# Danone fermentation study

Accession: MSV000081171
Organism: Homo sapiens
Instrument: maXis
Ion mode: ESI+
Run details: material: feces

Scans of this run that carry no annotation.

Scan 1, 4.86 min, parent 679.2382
[105.034:2];
[328.214:2];
[337.104:43];
[338.107:7];
[339.111:3];
[361.106:2];
[365.134:100];
[366.140:27];
[367.147:2];
[367.186:2];
[369.195:3];
[401.964:3];
[437.239:2];
[439.195:2];
[443.207:2];
[498.923:2];
[523.741:2];
[660.440:2];
[677.389:2];
[677.451:5]

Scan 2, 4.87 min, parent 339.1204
[131.049:2];
[145.029:6];
[147.043:13];
[148.044:2];
[177.053:8];
[189.052:2];
[195.081:2];
[255.099:9];
[337.047:3];
[337.103:100];
[337.242:3];
[339.117:17]

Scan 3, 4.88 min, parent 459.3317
[83.084:11];
[101.068:5];
[105.032:8];
[131.089:6];
[142.946:6];
[188.098:7];
[197.011:7];
[201.132:8];
[203.140:5];
[224.157:6];
[236.129:6];
[255.061:6];
[258.186:5];
[261.106:8];
[265.162:5];
[273.117:5];
[277.068:5];
[289.105:7];
[307.123:6];
[318.186:6];
[332.178:7];
[337.115:5];
[343.215:5];
[353.209:7];
[355.143:5];
[367.161:5];
[383.167:6];
[399.074:10];
[425.423:6];
[443.319:6];
[457.067:5];
[457.176:5];
[457.244:14];
[457.289:5];
[457.317:5];
[459.332:100]

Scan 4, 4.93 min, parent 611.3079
[101.072:9];
[133.087:10];
[149.060:7];
[156.115:7];
[176.973:8];
[177.051:12];
[177.126:8];
[179.096:8];
[207.100:8];
[208.103:11];
[227.130:8];
[246.924:7];
[246.985:8];
[265.096:10];
[277.209:8];
[285.250:9];
[308.232:8];
[313.216:9];
[318.114:7];
[335.148:8];
[348.233:9];
[365.149:10];
[369.097:7];
[395.139:7];
[401.222:10];
[409.118:7];
[423.198:13];
[463.372:7];
[494.304:8];
[513.094:7];
[530.032:14];
[572.256:9];
[609.244:11];
[609.294:14];
[609.327:17];
[611.302:100]

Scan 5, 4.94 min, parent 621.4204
[76.992:4];
[87.043:4];
[99.977:3];
[117.097:6];
[120.080:3];
[162.096:4];
[165.093:4];
[168.969:4];
[211.148:3];
[233.076:4];
[245.132:4];
[251.057:3];
[262.984:3];
[279.196:4];
[280.168:5];
[290.936:4];
[293.173:3];
[309.082:3];
[317.173:4];
[325.077:4];
[329.238:4];
[337.107:4];
[339.352:3];
[345.981:4];
[351.067:4];
[352.039:4];
[427.218:5];
[433.207:3];
[444.994:3];
[476.982:6];
[479.010:4];
[522.022:4];
[522.240:4];
[583.197:3];
[601.236:4];
[621.421:100]

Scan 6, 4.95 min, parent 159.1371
[81.068:8];
[83.043:8];
[89.058:38];
[97.060:11];
[103.076:10];
[103.093:12];
[112.079:10];
[159.140:100]

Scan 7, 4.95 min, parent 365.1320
[97.098:1];
[100.004:1];
[105.031:1];
[123.048:1];
[141.090:1];
[145.028:5];
[149.056:1];
[165.070:1];
[175.080:1];
[177.054:11];
[181.043:1];
[181.063:1];
[191.080:1];
[197.009:1];
[207.095:1];
[209.109:1];
[210.068:1];
[237.110:1];
[243.092:1];
[245.064:1];
[245.090:1];
[253.085:3];
[255.300:1];
[263.117:1];
[273.191:1];
[277.152:1];
[285.110:4];
[289.161:1];
[307.089:1];
[321.078:1];
[321.287:1];
[321.398:1];
[334.245:1];
[346.284:1];
[349.090:1];
[365.136:100]

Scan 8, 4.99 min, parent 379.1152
[89.060:6];
[161.099:4];
[163.071:5];
[165.069:4];
[197.097:5];
[198.017:4];
[210.894:6];
[220.105:5];
[228.971:4];
[249.150:4];
[254.990:5];
[265.143:4];
[274.175:4];
[277.009:4];
[279.204:5];
[284.077:4];
[289.248:4];
[289.279:4];
[298.138:4];
[299.015:4];
[300.999:4];
[312.179:4];
[327.105:4];
[333.150:4];
[341.191:4];
[343.095:4];
[343.236:4];
[345.027:6];
[352.207:5];
[361.196:4];
[362.237:4];
[363.212:5];
[371.189:7];
[371.231:4];
[377.238:11];
[379.118:100]

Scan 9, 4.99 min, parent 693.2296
[113.056:7];
[114.095:6];
[127.036:5];
[136.072:5];
[215.032:5];
[217.120:6];
[233.080:6];
[269.151:6];
[324.845:5];
[335.219:13];
[337.104:100];
[337.231:7];
[338.107:27];
[349.120:5];
[349.194:5];
[359.099:6];
[364.135:5];
[365.131:11];
[365.191:5];
[366.144:5];
[379.048:5];
[379.108:11];
[380.121:5];
[381.123:8];
[381.223:10];
[402.911:5];
[503.341:9];
[608.274:5];
[644.160:6];
[657.213:5];
[670.748:5];
[677.074:5];
[677.434:7];
[686.404:7];
[691.427:9];
[691.448:9]

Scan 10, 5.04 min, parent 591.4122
[85.011:8];
[102.094:9];
[139.115:7];
[181.048:7];
[189.112:8];
[193.076:8];
[197.119:8];
[199.124:9];
[243.138:8];
[245.134:7];
[257.191:9];
[261.172:7];
[281.176:7];
[297.235:8];
[317.161:11];
[337.110:15];
[339.217:10];
[351.176:11];
[352.973:8];
[366.135:8];
[371.211:9];
[386.344:8];
[387.223:9];
[387.254:10];
[398.236:8];
[419.207:9];
[420.185:8];
[425.103:9];
[427.210:8];
[489.339:9];
[496.109:9];
[514.451:9];
[545.139:9];
[589.285:24];
[589.385:22];
[591.407:100]

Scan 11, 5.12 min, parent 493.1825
[83.084:4];
[85.100:5];
[97.029:4];
[97.097:4];
[97.988:5];
[135.077:4];
[139.114:5];
[143.106:4];
[158.072:4];
[159.040:5];
[159.122:8];
[163.060:4];
[166.099:4];
[178.164:4];
[195.172:4];
[197.013:5];
[198.016:4];
[213.073:4];
[262.108:5];
[279.051:4];
[285.072:4];
[296.109:5];
[303.990:4];
[326.148:5];
[334.046:5];
[353.179:4];
[370.180:4];
[387.225:4];
[396.237:5];
[407.128:4];
[419.055:5];
[427.137:4];
[443.170:4];
[473.345:5];
[491.249:7];
[493.181:100]

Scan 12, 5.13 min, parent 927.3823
[140.118:3];
[157.102:3];
[229.922:6];
[232.933:3];
[250.917:3];
[252.221:3];
[321.928:6];
[329.178:3];
[341.955:3];
[365.216:5];
[368.220:4];
[433.936:3];
[511.262:3];
[566.961:5];
[627.293:3];
[645.294:3];
[657.283:3];
[677.987:4];
[678.987:7];
[687.304:4];
[747.325:4];
[789.979:3];
[790.999:7];
[791.967:3];
[792.009:5];
[865.408:3];
[867.264:4];
[867.362:14];
[868.383:6];
[922.012:3];
[922.915:4];
[923.018:100];
[924.017:45];
[925.054:3];
[925.388:3];
[927.384:61]

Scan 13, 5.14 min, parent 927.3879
[137.053:3];
[155.084:6];
[169.102:3];
[179.084:4];
[195.114:4];
[211.099:5];
[217.112:3];
[222.132:3];
[229.934:5];
[236.957:4];
[247.930:6];
[305.191:3];
[306.194:3];
[319.926:4];
[321.929:4];
[351.927:4];
[447.208:4];
[545.960:4];
[565.960:7];
[651.014:4];
[677.986:4];
[678.986:7];
[747.310:5];
[765.182:5];
[790.998:12];
[807.361:5];
[808.331:3];
[867.365:12];
[921.990:6];
[922.862:5];
[923.015:100];
[923.456:5];
[924.018:39];
[925.016:14];
[925.535:4];
[927.384:32]

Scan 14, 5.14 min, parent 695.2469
[127.039:3];
[137.137:4];
[142.941:3];
[181.080:3];
[215.182:3];
[276.153:3];
[276.177:3];
[321.026:3];
[331.045:3];
[335.218:8];
[337.099:24];
[337.220:4];
[338.108:5];
[351.189:3];
[371.205:5];
[381.076:3];
[381.131:100];
[382.130:28];
[396.838:4];
[412.133:3];
[430.304:3];
[453.475:3];
[455.662:4];
[455.921:3];
[469.050:5];
[474.703:4];
[523.278:3];
[554.984:3];
[555.208:3];
[555.330:3];
[630.583:3];
[653.011:3];
[688.796:3];
[692.379:4];
[693.338:4];
[693.441:6]

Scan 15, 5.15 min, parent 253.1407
[97.100:11];
[98.982:10];
[109.065:7];
[119.000:10];
[151.018:8];
[151.109:7];
[154.946:12];
[165.042:8];
[170.126:8];
[175.072:8];
[188.925:7];
[210.960:6];
[211.096:11];
[214.859:13];
[217.040:8];
[222.094:7];
[237.192:15];
[238.948:16];
[240.987:9];
[246.100:7];
[253.138:100]

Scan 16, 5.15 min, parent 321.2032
[83.086:5];
[128.975:6];
[151.073:9];
[162.003:5];
[167.109:6];
[171.069:8];
[191.184:6];
[199.142:12];
[203.105:8];
[212.159:6];
[215.108:7];
[248.019:6];
[258.176:8];
[259.169:5];
[263.202:5];
[265.774:6];
[269.099:6];
[271.285:12];
[280.148:8];
[283.275:6];
[290.211:9];
[296.871:11];
[301.294:11];
[305.221:7];
[317.841:6];
[319.139:7];
[319.186:12];
[319.278:7];
[319.312:17];
[319.660:5];
[321.201:100]

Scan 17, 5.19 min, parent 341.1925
[82.071:6];
[93.062:6];
[105.033:27];
[106.036:5];
[112.986:5];
[125.960:6];
[135.107:6];
[149.069:9];
[163.075:100];
[164.076:14];
[171.104:6];
[188.004:6];
[190.909:6];
[194.961:6];
[229.112:7];
[237.187:6];
[238.927:6];
[263.117:5];
[268.076:5];
[269.135:11];
[270.993:6];
[273.146:5];
[283.284:5];
[285.087:10];
[315.193:5];
[321.073:7];
[322.278:7];
[324.160:6];
[324.252:5];
[326.880:5];
[335.060:5];
[339.067:5];
[339.108:16];
[339.215:7];
[339.261:10];
[341.195:54]

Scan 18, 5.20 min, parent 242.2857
[85.102:6];
[86.098:4];
[95.087:6];
[97.097:4];
[99.080:4];
[128.117:3];
[135.114:4];
[136.119:4];
[139.097:5];
[141.064:3];
[142.125:3];
[149.026:6];
[163.068:4];
[165.160:4];
[189.168:4];
[191.030:3];
[195.970:3];
[203.030:5];
[209.122:6];
[220.025:4];
[220.121:5];
[223.201:4];
[227.107:3];
[227.184:3];
[242.286:100]

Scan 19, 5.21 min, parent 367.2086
[79.068:2];
[134.984:2];
[146.035:4];
[175.076:2];
[177.056:5];
[214.775:3];
[236.111:3];
[253.089:4];
[285.035:2];
[285.109:2];
[287.003:2];
[307.154:2];
[317.021:4];
[320.125:2];
[347.176:3];
[348.250:2];
[348.311:4];
[364.859:5];
[365.135:100];
[367.207:27]

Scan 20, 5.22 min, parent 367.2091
[177.054:3];
[211.103:3];
[219.060:2];
[301.178:2];
[312.146:2];
[365.136:100];
[365.188:2];
[365.227:5];
[365.317:2];
[367.207:21]

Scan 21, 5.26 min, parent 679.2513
[149.061:4];
[243.102:3];
[295.251:2];
[337.033:2];
[337.103:48];
[338.070:2];
[338.108:15];
[365.136:100];
[366.140:28];
[366.199:2];
[367.142:3];
[367.204:2];
[385.166:4];
[440.144:2];
[635.189:2]

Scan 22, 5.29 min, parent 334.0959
[105.032:10];
[149.059:100];
[150.062:13];
[215.024:2];
[334.096:20]

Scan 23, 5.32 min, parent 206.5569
[83.057:8];
[95.050:5];
[105.032:100];
[109.104:5];
[125.989:4];
[148.081:6];
[150.984:4];
[160.991:17];
[164.989:6];
[165.114:18];
[173.020:3];
[178.998:9];
[191.082:3];
[195.005:6];
[195.052:15];
[197.010:20];
[204.051:21]

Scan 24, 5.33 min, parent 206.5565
[83.082:6];
[95.047:13];
[105.032:100];
[105.073:6];
[106.035:6];
[107.984:3];
[124.087:4];
[148.085:22];
[149.060:4];
[162.992:5];
[165.112:25];
[166.104:4];
[166.127:12];
[179.001:14];
[188.028:4];
[195.004:4];
[195.049:7];
[197.011:24];
[204.030:6];
[204.057:13]

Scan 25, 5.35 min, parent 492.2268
[105.033:12];
[106.036:3];
[149.058:23];
[160.990:5];
[179.001:8];
[197.011:7];
[215.023:7];
[267.053:6];
[285.065:4];
[326.165:5];
[334.096:100];
[334.157:2];
[335.100:12];
[335.169:32];
[335.667:8];
[336.095:4];
[336.240:3];
[337.200:2];
[355.216:3];
[371.078:5];
[373.224:9];
[390.091:2];
[391.241:2];
[475.103:9];
[476.105:3]

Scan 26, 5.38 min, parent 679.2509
[337.104:61];
[338.105:19];
[365.136:100];
[366.140:32];
[367.142:5];
[677.442:4]

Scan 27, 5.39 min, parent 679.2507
[163.071:2];
[337.103:59];
[338.106:9];
[365.134:100];
[366.141:23];
[367.135:6];
[677.337:2];
[677.456:3]

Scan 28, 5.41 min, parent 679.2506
[337.102:55];
[338.107:11];
[365.136:100];
[366.137:22];
[367.233:2];
[677.433:4]

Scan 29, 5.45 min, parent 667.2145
[233.078:4];
[337.104:100];
[337.234:18];
[338.107:23];
[338.238:4];
[339.109:2];
[339.250:3];
[353.099:8];
[354.104:2];
[373.225:4];
[664.340:2]

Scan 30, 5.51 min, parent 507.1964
[111.112:5];
[133.101:5];
[144.092:6];
[149.092:5];
[188.824:7];
[195.167:5];
[204.148:7];
[211.148:8];
[233.088:8];
[233.250:6];
[254.061:7];
[271.074:5];
[271.208:6];
[289.191:8];
[299.235:5];
[365.132:5];
[381.814:7];
[391.217:5];
[423.325:8];
[435.299:5];
[439.165:6];
[441.336:39];
[442.340:16];
[446.291:5];
[459.341:14];
[463.524:8];
[466.356:5];
[479.081:5];
[487.244:6];
[489.314:9];
[493.202:5];
[504.308:8];
[504.362:5];
[505.308:17];
[505.406:5];
[507.200:100]

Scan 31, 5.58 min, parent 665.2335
[335.216:6];
[337.103:48];
[338.103:8];
[338.242:2];
[351.062:4];
[351.120:100];
[352.123:17];
[353.131:3];
[365.134:2];
[369.187:3]

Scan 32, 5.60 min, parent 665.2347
[335.219:3];
[337.104:70];
[338.104:12];
[351.120:100];
[352.125:15];
[353.130:3]

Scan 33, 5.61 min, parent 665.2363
[337.105:86];
[337.233:2];
[338.110:19];
[339.111:4];
[351.118:100];
[352.125:28];
[353.127:3];
[621.052:2]

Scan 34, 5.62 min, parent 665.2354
[337.104:85];
[338.105:18];
[351.119:100];
[352.124:21];
[353.128:3];
[663.430:4]

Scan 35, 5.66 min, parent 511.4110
[86.056:6];
[86.102:6];
[95.084:5];
[105.044:5];
[155.109:5];
[157.106:5];
[165.137:9];
[168.951:5];
[171.083:5];
[193.136:48];
[194.138:9];
[197.009:5];
[211.144:9];
[217.190:5];
[225.182:6];
[245.057:5];
[249.162:5];
[282.096:7];
[337.096:5];
[355.191:8];
[414.020:5];
[434.947:8];
[441.753:13];
[458.274:5];
[461.371:5];
[464.337:5];
[465.217:5];
[466.012:5];
[477.370:6];
[495.746:5];
[496.289:6];
[508.354:7];
[509.246:6];
[509.285:16];
[509.323:13];
[511.412:100]

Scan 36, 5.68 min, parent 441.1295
[135.113:6];
[145.086:6];
[149.062:9];
[153.069:6];
[159.106:8];
[163.152:7];
[173.093:8];
[198.100:9];
[202.133:6];
[211.065:5];
[212.061:6];
[221.151:12];
[247.155:5];
[261.138:5];
[261.215:6];
[274.217:5];
[278.079:7];
[286.063:8];
[287.070:5];
[295.099:6];
[298.121:6];
[301.140:9];
[310.200:7];
[311.188:5];
[320.978:6];
[332.027:6];
[337.718:7];
[343.287:6];
[369.708:10];
[373.446:8];
[385.166:5];
[407.319:8];
[418.107:5];
[432.166:8];
[439.288:11];
[441.129:100]

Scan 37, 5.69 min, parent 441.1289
[99.082:8];
[99.983:7];
[113.138:10];
[113.961:7];
[131.059:7];
[132.100:9];
[165.128:8];
[189.116:11];
[221.194:11];
[222.889:8];
[227.146:8];
[227.186:12];
[233.058:9];
[237.134:11];
[241.172:9];
[245.157:7];
[245.936:8];
[269.223:8];
[277.249:11];
[287.153:7];
[326.233:7];
[326.759:11];
[331.232:8];
[335.165:10];
[353.211:8];
[365.160:10];
[394.213:11];
[405.152:9];
[407.060:8];
[410.129:8];
[416.917:12];
[418.114:12];
[421.265:15];
[438.326:9];
[438.682:8];
[441.125:100]

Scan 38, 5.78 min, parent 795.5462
[86.095:4];
[133.083:3];
[137.095:4];
[164.924:3];
[175.126:4];
[227.068:3];
[228.009:3];
[231.180:3];
[237.163:4];
[261.224:3];
[279.116:5];
[291.208:3];
[326.064:3];
[330.876:4];
[340.781:4];
[365.142:5];
[367.143:3];
[376.664:4];
[385.191:4];
[392.231:3];
[439.063:5];
[463.240:3];
[469.224:4];
[470.021:3];
[528.314:5];
[561.268:5];
[603.358:4];
[646.802:3];
[658.783:3];
[681.026:4];
[702.425:4];
[791.583:4];
[792.498:11];
[793.489:3];
[793.999:3];
[795.542:100]

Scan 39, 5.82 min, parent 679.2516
[337.104:100];
[338.107:23];
[339.112:2];
[365.136:61];
[366.138:8]

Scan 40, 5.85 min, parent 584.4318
[95.080:5];
[105.037:9];
[177.111:7];
[183.104:6];
[234.118:8];
[242.285:100];
[243.287:23];
[251.110:7];
[255.087:6];
[261.144:8];
[267.129:6];
[267.161:9];
[268.236:7];
[270.026:5];
[283.207:8];
[299.702:6];
[329.212:8];
[335.212:7];
[336.215:7];
[339.223:6];
[342.327:5];
[344.207:7];
[365.131:6];
[378.016:7];
[383.333:7];
[409.198:10];
[440.281:6];
[498.317:6];
[546.653:7];
[558.469:8];
[569.379:7];
[577.929:6];
[581.389:7];
[582.313:6];
[582.361:13]
